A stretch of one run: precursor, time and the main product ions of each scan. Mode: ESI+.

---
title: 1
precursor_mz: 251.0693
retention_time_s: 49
MZ: [251.0702,234.9490,182.9938,183.0631,188.9261,231.9292,209.0273,99.9853,191.1807,227.9327,134.9460,248.9443,169.0159,198.9365]
i: [100,15,9,8,7,7,6,5,5,5,5,5,4,4]

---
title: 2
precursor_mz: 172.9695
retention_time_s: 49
MZ: [84.9606,133.9770,143.9953,150.0137,164.1543,132.0042,149.0296,125.9876,115.9645,156.9743,138.9557,149.0029]
i: [100,37,34,24,18,17,15,14,12,11,7,5]

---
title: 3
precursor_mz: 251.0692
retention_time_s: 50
MZ: [251.0707,234.9538,248.9512,244.9752,181.9163,147.0473,200.9453,158.9327,210.9539,186.9231,216.9509,230.9387,214.0594,190.0844]
i: [100,24,13,8,7,7,6,6,6,5,5,5,5,5]

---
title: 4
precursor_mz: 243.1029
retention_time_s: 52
MZ: [243.1040,189.0552,131.0512,187.0358,175.0371,203.0690,229.0886,228.0801,157.0693,171.0543,115.0560,167.0930,147.0462,159.0449]
i: [100,48,18,18,15,14,8,7,7,7,6,6,6,6]

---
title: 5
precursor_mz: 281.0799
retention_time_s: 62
MZ: [281.0818,192.9177,213.0563,266.1314,279.0945,230.9261,262.9817,266.8957,215.9026,239.0458,250.9429,216.9781,234.8963,252.9028]
i: [100,11,11,10,10,9,9,9,8,8,8,7,6,6]

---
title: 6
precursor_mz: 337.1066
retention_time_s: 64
MZ: [337.1098,199.0233,169.9319,189.0578,263.0311,163.1434,290.9062,300.8474,181.0564,310.9092,105.0684,197.0897,219.1780,323.4019]
i: [100,8,7,7,6,6,6,6,6,6,5,5,5,5]

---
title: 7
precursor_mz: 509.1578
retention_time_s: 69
MZ: [281.0808,251.0708,269.0795,299.0942,282.0837,446.8611,252.0763,265.0846,464.8237,251.0367,345.2459,413.8631,282.0040,292.0863]
i: [100,55,26,19,14,12,9,8,7,7,7,7,7,7]

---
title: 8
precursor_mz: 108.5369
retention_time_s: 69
MZ: [98.5131,96.0082,87.0039,105.5245,97.5141,98.0144,99.1672,99.3181]
i: [100,41,32,12,8,7,7,5]

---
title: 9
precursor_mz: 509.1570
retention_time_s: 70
MZ: [281.0788,251.0684,282.0800,299.0915,292.0916,300.0948,270.0799,381.9574,152.9479,509.1598,281.0427,405.8367,336.8770,325.9376]
i: [100,36,23,18,9,9,9,7,7,6,6,6,6,5]

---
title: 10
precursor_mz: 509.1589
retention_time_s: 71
MZ: [281.0787,251.0687,269.0804,299.0835,507.1197,299.0631,322.1076,441.8517,373.8268,473.7514,483.3114,270.0687,300.0847,162.0338]
i: [100,29,18,14,9,8,7,7,6,6,5,5,5,5]

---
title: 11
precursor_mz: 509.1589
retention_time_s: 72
MZ: [281.0798,299.0919,251.0665,282.0845,269.0778,265.0828,270.0810,299.0598,252.0694,469.4328,280.1273,337.8601,437.2301,462.9261]
i: [100,88,44,21,18,18,15,15,14,13,11,9,9,9]

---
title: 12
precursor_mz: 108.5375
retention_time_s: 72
MZ: [96.0121,87.0043,99.0402,95.9964,77.9951,95.9193,96.1050]
i: [100,41,21,18,14,14,12]

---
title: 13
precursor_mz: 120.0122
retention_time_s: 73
MZ: [120.0130,96.9936,109.0387]
i: [100,21,13]

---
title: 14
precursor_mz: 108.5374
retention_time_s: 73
MZ: [98.5135,87.0113,96.0112,99.9527]
i: [100,17,13,6]

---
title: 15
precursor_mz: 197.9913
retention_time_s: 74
MZ: [174.9731,185.0467,176.9878,158.0022,158.9663,176.9621,171.0414,177.0157,125.0066,135.9513]
i: [100,14,13,11,11,10,10,9,8,7]

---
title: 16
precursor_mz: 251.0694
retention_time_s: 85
MZ: [251.0704,216.9301,214.9504,158.8019,227.0801,230.0463,234.9562,188.0507,230.9894,199.0703,180.9555,233.0697,184.9733,178.9566]
i: [100,11,10,9,9,9,9,8,7,7,6,6,6,5]

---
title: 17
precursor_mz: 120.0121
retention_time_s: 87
MZ: [120.0130,96.9934,115.0015]
i: [100,14,8]

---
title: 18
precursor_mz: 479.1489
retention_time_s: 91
MZ: [251.0704,269.0853,252.0683,253.0759,270.0835,392.8793,266.0842,374.8636,271.1045,304.9399,424.3397,361.0283,158.0834,269.0306]
i: [100,34,11,6,5,5,5,5,4,4,4,4,3,3]

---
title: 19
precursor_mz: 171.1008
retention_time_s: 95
MZ: [171.1003,148.0208,130.0116,150.0096,134.9404,125.9704,142.9820,165.0027,125.9882,129.0727,165.0472,110.9773,143.9689,131.0129]
i: [100,20,11,9,7,6,6,6,5,5,5,5,4,4]

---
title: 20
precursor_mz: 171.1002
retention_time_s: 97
MZ: [171.1002,148.0241,130.0132,150.0114,130.9687,127.1064,88.9505,106.9980,120.9840,155.0788,122.0194,125.0958,143.9987,161.0347]
i: [100,25,11,7,6,6,5,5,5,4,4,4,4,3]

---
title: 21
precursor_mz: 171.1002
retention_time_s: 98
MZ: [171.1006,84.9578,130.0028,148.0211,149.9909,131.9829,150.0144,142.9861]
i: [100,12,12,12,10,10,5,4]

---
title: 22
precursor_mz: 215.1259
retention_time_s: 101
MZ: [215.1267,161.0385,170.0429,213.0565,193.0582,169.0720,190.0508,179.0527,143.0252,161.2116,211.0280,184.0482,201.0579,143.9608]
i: [100,24,19,12,9,9,9,9,8,8,7,6,5,5]

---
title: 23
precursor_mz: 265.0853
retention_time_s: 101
MZ: [265.0880,255.0754,243.0806,218.0772,114.9793,195.0525,235.9533,149.0136,128.0610,161.0332,236.9071,189.0437,200.0620,216.9409]
i: [100,21,13,13,12,12,10,9,9,9,8,8,8,8]

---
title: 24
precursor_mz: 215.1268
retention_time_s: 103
MZ: [215.1267,170.0405,182.0563,161.0374,176.9265,182.0241,184.0575,200.0449,150.9605,184.2275,147.0382,159.0568,169.9932,197.0089]
i: [100,19,13,12,9,9,9,9,7,7,7,7,7,7]

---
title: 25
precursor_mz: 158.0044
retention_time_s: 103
MZ: [142.9844,133.9841,125.0039,134.9922,148.0458,97.0091,114.9739,106.9926,129.9832,134.0621,158.0046,134.9455,152.9931,152.9516]
i: [100,95,39,31,31,28,27,26,26,26,23,22,21,13]

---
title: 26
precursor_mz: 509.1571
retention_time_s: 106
MZ: [281.0817,251.0657,265.0892,299.0916,300.0957,252.0773,281.1437,270.0852,282.0863,352.8631,438.7591,252.0597,370.7945,269.0630]
i: [100,26,15,13,9,8,7,7,7,6,6,5,5,5]

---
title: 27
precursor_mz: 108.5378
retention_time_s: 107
MZ: [98.5120,87.0052,97.5159,96.0093,97.0101,102.7625,89.5091,98.2508,98.6648]
i: [100,40,12,10,10,7,7,6,3]

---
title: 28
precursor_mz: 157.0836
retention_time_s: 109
MZ: [157.0823,133.9802,142.9837,106.9905,125.0016,116.9729,146.0670,147.0244,143.9817,128.9670,133.8276,134.0728]
i: [100,53,31,26,18,17,16,10,8,8,8,5]

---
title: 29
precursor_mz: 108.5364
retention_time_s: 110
MZ: [87.0054,85.9876,95.0304,99.9480,96.0095]
i: [100,23,13,11,9]

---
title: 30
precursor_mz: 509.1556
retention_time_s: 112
MZ: [281.0816,299.0909,251.0727,282.0843,265.0839,322.1091,300.0902,269.0803,317.8519,149.0743,270.0939,266.0971,315.8673,280.9950]
i: [100,40,20,12,11,11,9,8,8,8,7,6,6,6]

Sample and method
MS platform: maXis 4G
Run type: blank
Study: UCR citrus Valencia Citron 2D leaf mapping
